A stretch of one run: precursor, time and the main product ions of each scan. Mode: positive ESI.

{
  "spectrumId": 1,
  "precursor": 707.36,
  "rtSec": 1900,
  "ions": [[363.2144, 2], [493.4623, 3], [524.5759, 3], [556.2067, 4], [587.3636, 100], [588.1082, 5], [588.8000, 2], [603.3995, 6], [647.3254, 16], [649.3115, 5], [689.4290, 10]]
}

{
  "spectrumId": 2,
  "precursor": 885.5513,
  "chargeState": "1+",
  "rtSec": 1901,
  "ions": [[495.1941, 6], [615.6034, 3], [629.4605, 6], [631.2560, 42], [632.3691, 3], [657.3616, 100], [658.3170, 7], [723.4379, 9]]
}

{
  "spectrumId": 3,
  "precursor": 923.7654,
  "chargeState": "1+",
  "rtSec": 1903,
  "ions": [[260.2460, 4], [319.2772, 29], [321.2977, 11], [475.5497, 2], [603.6716, 6], [605.6145, 3], [613.4764, 17], [626.4717, 5], [627.5266, 3], [629.3941, 8], [639.4912, 100], [640.4794, 18], [641.5955, 97], [652.8781, 3], [667.4226, 10], [702.7257, 6], [786.3286, 5], [787.5523, 5], [794.3282, 4], [796.6698, 8], [798.4171, 8], [803.9431, 2], [806.5329, 3], [807.1144, 3], [864.6417, 10], [896.4990, 6], [906.7814, 4]]
}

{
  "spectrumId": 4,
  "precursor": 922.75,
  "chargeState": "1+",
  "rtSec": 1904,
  "ions": [[319.2861, 31], [479.8194, 3], [574.2872, 3], [606.6180, 4], [622.3931, 5], [625.7120, 3], [639.4250, 100], [641.6319, 8], [650.6606, 4], [665.7548, 4], [718.7280, 3], [755.5690, 4], [785.3468, 10], [786.4643, 19], [802.5903, 8], [814.7257, 4], [862.5746, 38], [876.6323, 5]]
}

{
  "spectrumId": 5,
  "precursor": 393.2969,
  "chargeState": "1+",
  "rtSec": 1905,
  "ions": [[134.1001, 6], [163.0827, 4], [216.1710, 3], [226.2099, 3], [238.1765, 2], [256.9113, 6], [261.2479, 2], [281.0880, 100], [322.2551, 2], [334.1475, 4], [362.2993, 3], [375.2912, 13]]
}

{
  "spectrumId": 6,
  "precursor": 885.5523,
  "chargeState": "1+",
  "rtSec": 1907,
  "ions": [[469.2414, 2], [495.2694, 3], [631.3550, 21], [632.3333, 38], [657.3029, 34], [658.3193, 100], [659.2031, 4], [723.8165, 3], [724.3397, 3]]
}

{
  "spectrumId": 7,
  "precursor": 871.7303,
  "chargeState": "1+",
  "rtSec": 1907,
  "ions": [[319.1644, 7], [320.3986, 5], [321.2038, 21], [530.7083, 2], [571.0024, 2], [589.6796, 5], [603.7974, 2], [613.3232, 8], [614.4146, 9], [615.5342, 100], [616.6105, 2], [657.6776, 4], [668.9735, 6], [686.1625, 4], [704.2798, 2], [719.5588, 4], [720.2895, 8], [734.8405, 11], [736.5653, 6], [746.0339, 8], [762.4770, 4], [786.9548, 3], [804.7862, 30], [814.3174, 8], [836.5753, 5], [854.2293, 4]]
}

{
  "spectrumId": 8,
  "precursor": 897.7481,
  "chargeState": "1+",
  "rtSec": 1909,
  "ions": [[305.2945, 5], [320.2496, 12], [321.3409, 33], [363.3916, 10], [441.0736, 8], [447.4508, 6], [564.4479, 13], [597.3671, 5], [600.3796, 15], [601.7092, 16], [613.5425, 18], [614.4078, 40], [615.5236, 48], [616.4751, 46], [621.6361, 17], [627.5073, 40], [640.2064, 9], [641.5372, 55], [642.3408, 100], [642.9126, 27], [643.6689, 37], [683.5057, 22], [693.8622, 6], [717.1990, 7], [718.7013, 9], [726.4977, 19], [742.7384, 12], [762.6406, 10], [780.8679, 9], [781.5296, 6], [832.0039, 14], [839.5475, 11], [852.5734, 27], [871.2858, 4], [880.8831, 41], [881.4464, 6]]
}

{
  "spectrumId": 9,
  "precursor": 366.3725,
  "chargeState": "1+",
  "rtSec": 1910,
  "ions": [[284.2684, 100], [285.3076, 23]]
}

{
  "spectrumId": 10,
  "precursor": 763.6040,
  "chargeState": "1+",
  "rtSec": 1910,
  "ions": [[248.9449, 5], [291.3371, 23], [371.2893, 3], [384.9542, 5], [393.3020, 75], [397.2543, 12], [406.3666, 26], [408.2555, 6], [409.3652, 4], [458.9715, 14], [470.0739, 8], [490.3067, 4], [575.5325, 17], [585.2022, 6], [591.4508, 3], [602.4843, 10], [615.2341, 9], [626.9612, 11], [631.6167, 5], [643.5917, 39], [656.6118, 23], [688.8993, 29], [689.6254, 8], [703.3063, 100], [704.8690, 8], [710.6238, 4], [715.7834, 16], [727.3770, 6], [745.3171, 35], [746.3784, 4]]
}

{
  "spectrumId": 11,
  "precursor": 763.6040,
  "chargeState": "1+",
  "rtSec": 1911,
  "ions": [[317.0325, 7], [355.2426, 17], [384.4029, 10], [393.2020, 23], [418.2180, 4], [421.2834, 14], [434.5296, 13], [443.3753, 14], [479.0142, 14], [502.1177, 4], [530.3565, 4], [561.0935, 8], [585.4487, 14], [595.9200, 7], [596.5286, 5], [602.6288, 12], [603.4627, 14], [605.0320, 3], [633.4575, 4], [640.5640, 7], [653.8069, 11], [655.0879, 7], [655.7927, 38], [658.0355, 23], [696.7798, 6], [700.4462, 3], [704.4879, 100], [705.4834, 11], [710.6424, 13], [711.4183, 5], [733.4297, 31], [736.2010, 24], [745.5341, 4], [750.7397, 24]]
}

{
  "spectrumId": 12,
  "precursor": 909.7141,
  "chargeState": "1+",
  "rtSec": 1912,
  "ions": [[319.0128, 6], [358.1576, 5], [365.1404, 6], [459.4556, 3], [503.0670, 4], [539.3625, 3], [573.6650, 5], [576.3770, 3], [579.4138, 2], [597.4755, 5], [599.8243, 4], [603.4265, 8], [613.4535, 100], [614.5398, 11], [625.5739, 6], [627.6293, 17], [639.6210, 10], [653.4250, 95], [654.6140, 9], [681.0593, 3], [702.3438, 5], [725.0314, 3], [742.6692, 3], [759.6570, 4], [768.6727, 4], [774.4498, 3], [792.0038, 3], [794.6689, 14], [836.4036, 6], [842.6527, 3], [849.3959, 4], [850.7111, 12], [866.5807, 4], [874.2909, 10], [893.4551, 2]]
}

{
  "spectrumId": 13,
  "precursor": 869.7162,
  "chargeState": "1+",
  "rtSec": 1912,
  "ions": [[319.1377, 37], [331.0008, 2], [434.1602, 5], [534.2042, 3], [544.8749, 10], [551.2908, 7], [561.2108, 2], [574.1436, 10], [587.2792, 4], [593.2874, 3], [612.5874, 4], [613.3447, 100], [614.6121, 10], [616.1232, 3], [700.2272, 4], [701.2851, 4], [703.1183, 2], [732.3686, 3], [734.5878, 9], [744.6981, 5], [752.4966, 3], [776.7388, 4], [802.7285, 6], [812.7055, 10], [852.4990, 7], [853.1854, 7]]
}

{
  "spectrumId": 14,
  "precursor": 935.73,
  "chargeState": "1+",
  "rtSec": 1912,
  "ions": [[377.4674, 8], [418.2959, 16], [578.1905, 14], [579.4791, 15], [600.7982, 9], [603.5693, 7], [616.6779, 12], [618.4374, 7], [633.5411, 15], [638.2979, 13], [639.4483, 17], [652.4321, 11], [695.5093, 9], [837.4122, 6], [841.1663, 7], [867.5904, 6], [874.6168, 6], [875.3821, 100], [877.1725, 5], [917.5145, 8]]
}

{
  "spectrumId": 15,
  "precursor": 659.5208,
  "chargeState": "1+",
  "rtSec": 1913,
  "ions": [[265.1969, 16], [293.0335, 14], [319.2713, 56], [321.2544, 90], [323.3288, 31], [372.4584, 11], [375.2273, 87], [375.7315, 13], [376.2596, 18], [379.0078, 13], [389.3453, 21], [422.3777, 70], [443.3426, 16], [454.9716, 32], [461.3099, 15], [489.1676, 20], [499.4570, 11], [501.9981, 30], [504.4030, 31], [522.7623, 74], [527.4033, 19], [532.4490, 12], [538.4694, 18], [538.9803, 28], [544.2798, 14], [561.1646, 20], [577.4688, 18], [585.1542, 12], [590.7615, 22], [591.7414, 37], [599.4872, 22], [621.1583, 42], [624.9835, 34], [631.3073, 15], [641.6878, 100], [642.4739, 34]]
}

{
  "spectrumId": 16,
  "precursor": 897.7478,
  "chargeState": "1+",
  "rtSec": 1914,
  "ions": [[319.2910, 17], [320.0610, 4], [321.2758, 17], [335.3252, 2], [416.5123, 3], [438.4645, 3], [599.3962, 3], [613.5994, 20], [614.6000, 9], [615.4586, 44], [640.4804, 3], [641.4153, 100], [642.5070, 9], [736.5137, 4], [762.7301, 5], [767.8967, 7], [795.8102, 2], [869.6243, 4]]
}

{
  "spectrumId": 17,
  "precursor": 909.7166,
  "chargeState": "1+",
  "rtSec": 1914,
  "ions": [[320.1703, 5], [373.2001, 4], [403.0134, 2], [405.1972, 4], [467.4389, 3], [495.3966, 7], [562.7576, 3], [571.1127, 2], [612.6364, 4], [613.5493, 18], [614.5992, 19], [615.5396, 10], [626.6116, 3], [628.3492, 5], [629.5060, 5], [631.3271, 4], [631.8531, 4], [653.6517, 7], [654.6363, 27], [655.6128, 15], [656.7507, 11], [657.3217, 100], [749.1273, 4], [749.6760, 2], [791.7693, 2], [824.7180, 3]]
}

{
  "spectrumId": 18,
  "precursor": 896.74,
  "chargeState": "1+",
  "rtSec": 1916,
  "ions": [[319.1364, 32], [552.3172, 2], [597.3820, 2], [599.7462, 4], [613.5196, 66], [625.6353, 2], [639.4755, 100], [751.9726, 2], [760.6061, 2], [816.6601, 6], [828.5861, 3], [838.1769, 3], [859.8960, 3]]
}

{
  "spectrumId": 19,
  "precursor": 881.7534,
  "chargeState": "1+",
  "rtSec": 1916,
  "ions": [[430.8580, 7], [437.2798, 14], [540.7878, 33], [577.5049, 26], [578.5862, 38], [599.5502, 90], [600.4542, 59], [614.6223, 8], [622.9532, 7], [625.4578, 9], [626.5841, 100], [637.6111, 10], [648.7925, 15], [655.0804, 30], [720.3774, 11], [765.0474, 11], [767.8832, 11], [814.3451, 41], [823.4461, 54], [846.4535, 12], [853.8334, 2], [865.5075, 20]]
}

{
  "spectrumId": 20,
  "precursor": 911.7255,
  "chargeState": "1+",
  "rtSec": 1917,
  "ions": [[319.2248, 16], [337.3835, 28], [361.2955, 7], [372.2430, 14], [494.8936, 22], [579.3804, 23], [613.2328, 25], [614.4895, 85], [615.3664, 100], [616.4455, 42], [622.4427, 7], [635.3622, 21], [640.4109, 11], [643.7155, 8], [655.7104, 46], [656.8179, 56], [657.5200, 31], [658.3148, 41], [659.0231, 35], [659.6470, 18], [680.4478, 8], [684.3046, 30], [702.5040, 19], [703.6517, 31], [757.0267, 8], [776.6106, 8], [793.3335, 12], [797.7195, 21], [806.8875, 8], [817.6133, 11], [821.3476, 43], [845.7794, 33], [853.2753, 30], [855.7411, 19], [879.6119, 13], [895.5605, 30]]
}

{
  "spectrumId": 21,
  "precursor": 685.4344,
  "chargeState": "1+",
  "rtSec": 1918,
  "ions": [[221.1167, 28], [233.2859, 19], [243.0981, 16], [272.2106, 8], [286.0353, 13], [290.0305, 14], [333.2821, 27], [393.1989, 59], [401.2625, 15], [412.9527, 11], [457.5320, 15], [459.1221, 10], [485.2803, 8], [519.3211, 16], [522.3339, 17], [527.2556, 10], [544.3701, 12], [548.7105, 84], [579.4579, 8], [601.5979, 12], [602.4193, 100], [603.3289, 36], [614.2518, 16], [616.3718, 12], [617.5997, 29], [623.6175, 13], [625.4387, 35], [627.6451, 14], [639.3228, 12], [644.5590, 19], [654.6435, 14], [655.9675, 25], [657.6531, 15], [658.5103, 15], [667.3478, 78], [683.8799, 9]]
}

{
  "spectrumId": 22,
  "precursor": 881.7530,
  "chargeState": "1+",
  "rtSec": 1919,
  "ions": [[265.2047, 24], [395.3893, 9], [577.5539, 10], [599.4637, 100], [603.4166, 32], [618.4508, 3], [625.5745, 43], [627.3959, 6], [628.5379, 4], [796.8959, 11], [814.4346, 12], [822.2869, 34], [838.5018, 8], [873.5687, 6]]
}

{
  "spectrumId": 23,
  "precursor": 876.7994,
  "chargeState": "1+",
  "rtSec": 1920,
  "ions": [[395.3698, 5], [561.8096, 7], [577.8939, 23], [603.3291, 24], [604.4611, 22], [613.5259, 3], [625.0893, 20], [632.7458, 8], [697.1864, 8], [718.7158, 9], [741.5665, 7], [755.4564, 7], [757.5118, 30], [807.9733, 7], [809.3002, 11], [816.7409, 7], [817.4691, 100], [819.3119, 12], [821.8918, 7], [822.5453, 13], [824.2491, 4], [831.2880, 5], [841.3915, 3], [859.4305, 11], [860.7612, 43]]
}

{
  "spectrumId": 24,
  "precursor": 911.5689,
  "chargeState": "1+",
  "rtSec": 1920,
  "ions": [[405.2231, 2], [495.2247, 6], [511.5564, 2], [613.4426, 9], [614.4184, 4], [615.4250, 9], [629.5370, 4], [654.2383, 2], [655.5003, 17], [657.3267, 100], [658.3911, 12], [749.3895, 6]]
}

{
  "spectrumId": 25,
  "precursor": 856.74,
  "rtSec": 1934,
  "ions": [[530.5000, 22], [809.7029, 100]]
}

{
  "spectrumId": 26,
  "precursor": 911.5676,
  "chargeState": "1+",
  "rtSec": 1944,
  "ions": [[495.4453, 9], [625.4958, 28], [628.6495, 26], [657.1685, 22], [657.7164, 100]]
}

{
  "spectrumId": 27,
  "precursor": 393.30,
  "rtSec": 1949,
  "ions": [[280.9972, 100], [347.2500, 8], [349.6964, 26]]
}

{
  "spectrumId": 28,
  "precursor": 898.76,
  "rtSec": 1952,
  "ions": [[613.6658, 100], [736.7232, 21]]
}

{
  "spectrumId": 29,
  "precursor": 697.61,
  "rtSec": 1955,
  "ions": [[445.2910, 100], [461.2500, 5], [533.2036, 11], [604.8052, 10]]
}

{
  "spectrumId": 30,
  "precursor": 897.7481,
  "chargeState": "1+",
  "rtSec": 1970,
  "ions": [[319.8187, 42], [580.3383, 100], [640.3648, 93]]
}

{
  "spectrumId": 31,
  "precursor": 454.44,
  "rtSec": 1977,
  "ions": [[320.8085, 5], [362.6767, 6], [363.7902, 100], [364.9683, 3], [382.3477, 10], [385.0903, 6], [397.7798, 2], [408.6867, 25], [412.1401, 4], [427.2433, 10]]
}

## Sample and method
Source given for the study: sea water
Instrument: TSQ Vantage (Thermo Scientific)
Material: surface seawater
Method: reverse phase LC, TSQ Vantage SRM, ESI
Setting: coastal bay, surface water
Data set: MetaboLights MTBLS293 - GNPS Metabolites from surface seawater collected in Narragansett Bay
Accession: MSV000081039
